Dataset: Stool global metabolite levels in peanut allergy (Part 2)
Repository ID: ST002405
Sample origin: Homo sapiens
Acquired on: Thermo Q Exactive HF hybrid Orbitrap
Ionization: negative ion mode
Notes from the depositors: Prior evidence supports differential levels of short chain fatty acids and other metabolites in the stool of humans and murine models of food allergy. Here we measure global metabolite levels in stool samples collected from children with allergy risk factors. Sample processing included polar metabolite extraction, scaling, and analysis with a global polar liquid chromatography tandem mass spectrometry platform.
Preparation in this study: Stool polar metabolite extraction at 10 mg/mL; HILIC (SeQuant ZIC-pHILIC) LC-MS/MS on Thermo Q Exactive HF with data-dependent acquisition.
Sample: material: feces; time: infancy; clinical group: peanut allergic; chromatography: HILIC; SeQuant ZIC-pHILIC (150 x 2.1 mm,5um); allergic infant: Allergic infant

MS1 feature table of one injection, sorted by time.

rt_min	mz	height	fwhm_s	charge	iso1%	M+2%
5.31	130.0865	1.2e5	13	-	-	-
5.31	183.0769	1.1e5	15	-	-	-
5.31	240.5579	9.5e4	12	-	-	-
5.31	387.1760	5.3e4	25	-	-	-
5.31	620.2309	4.8e4	25	-	-	-
5.34	283.1106	2.8e5	27	2	35	-
5.34	231.1346	2.5e5	47	-	-	-
5.34	473.2040	2.5e5	48	-	-	-
5.34	157.1227	2.0e5	43	-	-	-
5.34	183.7598	1.8e5	25	-	-	-
5.34	215.7758	1.3e5	15	-	-	-
5.34	175.0970	1.2e5	16	-	-	-
5.34	243.6091	5.6e4	8	-	-	-
5.34	135.0604	4.9e4	18	-	-	-
5.34	77.7920	4.3e4	20	-	-	-
5.37	284.1250	3.1e5	49	-	-	-
5.37	249.0990	2.6e5	28	-	-	-
5.37	133.9908	2.3e5	11	-	-	-
5.37	197.9895	1.8e5	19	-	-	-
5.37	178.0463	1.8e5	18	-	-	-
5.37	479.2259	1.5e5	12	-	-	-
5.37	180.0330	1.4e5	17	-	-	-
5.37	234.1012	1.3e5	13	-	-	-
5.37	169.0981	1.1e5	10	-	-	-
5.37	153.0299	1.1e5	7	-	-	-
5.37	77.8145	5.0e4	30	-	-	-
5.37	77.7689	4.7e4	40	-	-	-
5.37	568.2321	4.5e4	13	-	-	-
5.37	437.2543	4.2e4	56	-	-	-
5.40	332.1825	1.7e5	13	-	-	-
5.40	169.7702	1.4e5	12	-	-	-
5.40	137.0346	1.2e5	10	-	-	-
5.40	275.1036	1.1e5	21	-	-	-
5.40	232.1185	1.1e5	31	-	-	-
5.40	210.0340	1.0e5	18	-	-	-
5.40	251.1121	1.0e5	20	-	-	-
5.40	233.0409	9.1e4	13	-	-	-
5.40	123.0269	8.7e4	8	-	-	-
5.40	107.8819	4.9e4	23	-	-	-
5.42	275.6424	2.2e5	15	2	33	-
5.42	133.0499	1.7e5	18	-	-	-
5.42	87.0606	1.7e5	15	-	-	-
5.42	459.2003	1.6e5	18	-	-	-
5.42	368.1461	1.4e5	23	-	-	-
5.42	287.1246	1.4e5	36	-	-	-
5.42	209.1179	1.1e5	31	-	-	-
5.42	261.5777	1.0e5	13	-	-	-
5.42	210.0324	9.2e4	18	-	-	-
5.42	107.8789	8.8e4	10	-	-	-
5.42	86.3636	8.4e4	15	-	-	-
5.42	77.9423	8.1e4	15	-	-	-
5.42	211.0851	7.9e4	18	-	-	-
5.42	70.6967	6.8e4	25	-	-	-
5.42	121.7847	5.6e4	15	-	-	-
5.45	113.0347	2.4e5	21	-	-	-
5.45	145.0499	2.4e5	21	-	-	-
5.45	453.1989	2.2e5	20	-	-	-
5.45	383.1191	1.9e5	73	-	-	-
5.45	425.1301	1.8e5	39	-	-	-
5.45	565.2136	1.5e5	41	-	-	-
5.45	257.0778	1.1e5	39	-	-	-
5.45	552.2929	1.1e5	13	-	-	-
5.45	705.2851	9.0e4	15	-	-	-
5.45	575.2566	8.8e4	24	-	-	-
5.45	329.1826	7.9e4	28	-	-	-
5.45	88.0395	5.2e4	10	-	-	-
5.47	359.1568	2.0e5	28	-	-	-
5.47	357.1428	1.5e5	24	-	-	-
5.47	221.0659	1.5e5	23	-	-	-
5.47	526.2514	1.2e5	43	-	-	-
5.47	255.1597	1.2e5	44	-	-	-
5.47	177.0219	1.2e5	16	-	-	-
5.47	171.1385	1.2e5	61	-	-	-
5.47	235.1700	7.7e4	18	-	-	-
5.47	164.0345	7.2e4	15	-	-	-
5.47	175.0243	7.1e4	18	-	-	-
5.47	290.0634	6.8e4	7	-	-	-
5.47	581.2075	6.7e4	15	-	-	-
5.47	197.1176	6.4e4	13	-	-	-
5.47	647.5973	6.4e4	11	-	-	-
5.47	232.1384	6.1e4	11	-	-	-
5.47	86.3625	5.4e4	8	-	-	-
5.51	227.0668	3.0e5	21	1	8	-
5.51	106.0401	1.9e5	5	-	-	-
5.51	133.9910	1.5e5	11	-	-	-
5.51	649.2919	7.7e4	29	-	-	-
5.51	179.0552	7.5e4	25	-	-	-
5.51	109.0394	5.6e4	7	-	-	-
5.54	172.0609	8.1e4	22	-	-	-
5.54	169.0613	6.2e4	15	-	-	-
5.54	391.1474	5.9e4	11	-	-	-
5.54	246.1343	5.4e4	21	-	-	-
5.54	141.0184	4.9e4	24	-	-	-
5.56	245.0598	1.8e5	28	-	-	-
5.56	126.9522	1.6e5	10	-	-	-
5.56	123.0272	9.9e4	13	-	-	-
5.56	177.0402	6.0e4	15	-	-	-
5.56	384.1222	5.6e4	16	-	-	-
5.56	271.0571	4.8e4	13	-	-	-
5.56	255.0986	4.6e4	23	-	-	-
5.56	375.1766	4.5e4	16	-	-	-
5.59	87.0078	2.0e5	8	-	-	-
5.59	178.0465	1.7e5	13	2	22	-
5.59	135.9890	1.3e5	10	-	-	-
5.59	144.9748	1.3e5	15	-	-	-
5.59	272.1616	1.0e5	31	-	-	-
5.59	165.0407	8.2e4	5	-	-	-
5.59	165.0661	8.1e4	15	-	-	-
5.59	324.1925	6.9e4	24	-	-	-
5.59	126.0164	6.5e4	28	-	-	-
5.59	302.1353	6.2e4	28	-	-	-
5.59	96.9686	6.0e4	20	-	-	-
5.59	701.6139	5.3e4	20	-	-	-
5.59	190.0504	4.9e4	24	-	-	-
5.59	255.6615	4.7e4	23	-	-	-
5.61	226.6058	9.3e4	15	-	-	-
5.61	164.0350	8.2e4	13	-	-	-
5.61	131.0705	8.0e4	13	-	-	-
5.61	153.0663	7.8e4	21	-	-	-
5.61	454.2200	5.1e4	8	-	-	-
5.61	248.0729	4.8e4	26	-	-	-
5.61	618.2150	4.5e4	11	-	-	-
5.64	174.0766	3.3e5	27	-	-	-
5.64	355.2235	3.1e5	39	1	24	-
5.64	188.0923	3.1e5	33	-	-	-
5.64	356.1824	2.9e5	44	1	23	-
5.64	704.7837	1.9e5	44	-	-	-
5.64	495.1770	1.8e5	13	1	30	-
5.64	238.0716	1.8e5	24	-	-	-
5.64	169.7705	1.8e5	25	3	46	-
5.64	221.0670	1.4e5	15	-	-	-
5.64	296.1189	1.2e5	30	2	20	-
5.64	199.1698	1.1e5	64	-	-	-
5.64	453.1628	1.0e5	20	-	-	-
5.64	220.0647	8.0e4	28	-	-	-
5.64	322.1412	7.6e4	6	-	-	-
5.64	254.1522	7.3e4	11	-	-	-
5.64	271.0935	7.2e4	11	-	-	-
5.64	228.1431	6.5e4	31	-	-	-
5.64	443.1412	6.2e4	8	-	-	-
5.64	91.0542	6.0e4	24	-	-	-
5.64	376.1442	6.0e4	18	-	-	-
5.64	97.0285	6.0e4	13	-	-	-
5.64	199.6005	5.6e4	18	-	-	-
5.64	488.2517	5.5e4	28	-	-	-
5.64	324.1199	5.4e4	10	-	-	-
5.64	268.1303	5.4e4	28	-	-	-
5.64	251.1038	5.3e4	16	-	-	-
5.64	145.0134	5.1e4	15	-	-	-
5.64	503.2149	4.6e4	13	-	-	-
5.64	310.0739	4.3e4	34	-	-	-
5.67	166.0537	1.9e5	53	-	-	-
5.67	177.5871	1.8e5	33	-	-	-
5.67	554.2469	1.8e5	16	1	34	-
5.67	241.0833	1.5e5	31	-	-	-
5.67	133.0863	1.1e5	13	-	-	-
5.67	121.0287	1.0e5	20	-	-	-
5.67	552.2682	9.4e4	28	2	83	-
5.67	111.0555	6.7e4	11	-	-	-
5.67	271.6259	6.6e4	25	-	-	-
5.67	357.1023	6.6e4	11	-	-	-
5.67	209.0122	6.4e4	10	-	-	-
5.67	436.1841	6.3e4	13	-	-	-
5.67	198.5926	6.2e4	8	-	-	-
5.67	267.1099	5.4e4	13	-	-	-
5.67	624.2598	5.2e4	11	-	-	-
5.67	505.1673	5.2e4	36	-	-	-
5.67	583.2251	5.0e4	11	-	-	-
5.67	285.1289	5.0e4	13	-	-	-
5.67	527.2550	4.5e4	31	-	-	-
5.67	274.0932	4.5e4	18	-	-	-
5.70	247.0697	3.3e5	40	-	-	-
5.70	648.2884	1.9e5	38	-	-	-
5.70	143.1070	1.8e5	15	-	-	-
5.70	188.0348	1.8e5	18	-	-	-
5.70	135.0445	9.1e4	15	-	-	-
5.70	187.0662	9.0e4	23	-	-	-
5.70	147.0658	8.3e4	11	-	-	-
5.70	188.9350	6.1e4	7	-	-	-
5.70	439.1836	5.8e4	26	-	-	-
5.72	260.0774	1.8e5	26	-	-	-
5.72	255.0886	1.2e5	16	-	-	-
5.72	182.1010	7.2e4	15	-	-	-
5.72	304.1080	6.0e4	20	-	-	-
5.72	117.0182	5.7e4	23	-	-	-
5.72	197.0925	5.2e4	20	-	-	-
5.72	126.0554	4.9e4	18	-	-	-
5.72	508.2411	4.7e4	15	-	-	-
5.75	300.0989	3.3e5	28	1	18	-
5.75	181.0172	2.4e5	16	-	-	-
5.75	125.0348	2.3e5	16	-	-	-
5.75	939.3812	1.9e5	26	1	47	-
5.75	166.0547	9.8e4	6	-	-	-
5.75	135.0605	7.6e4	10	-	-	-
5.75	181.9946	7.0e4	11	-	-	-
5.75	274.1304	5.5e4	31	-	-	-
5.75	178.0888	5.1e4	18	-	-	-
5.75	430.1612	4.9e4	8	-	-	-
5.75	549.2675	4.3e4	25	-	-	-
5.78	126.9965	2.3e5	13	-	-	-
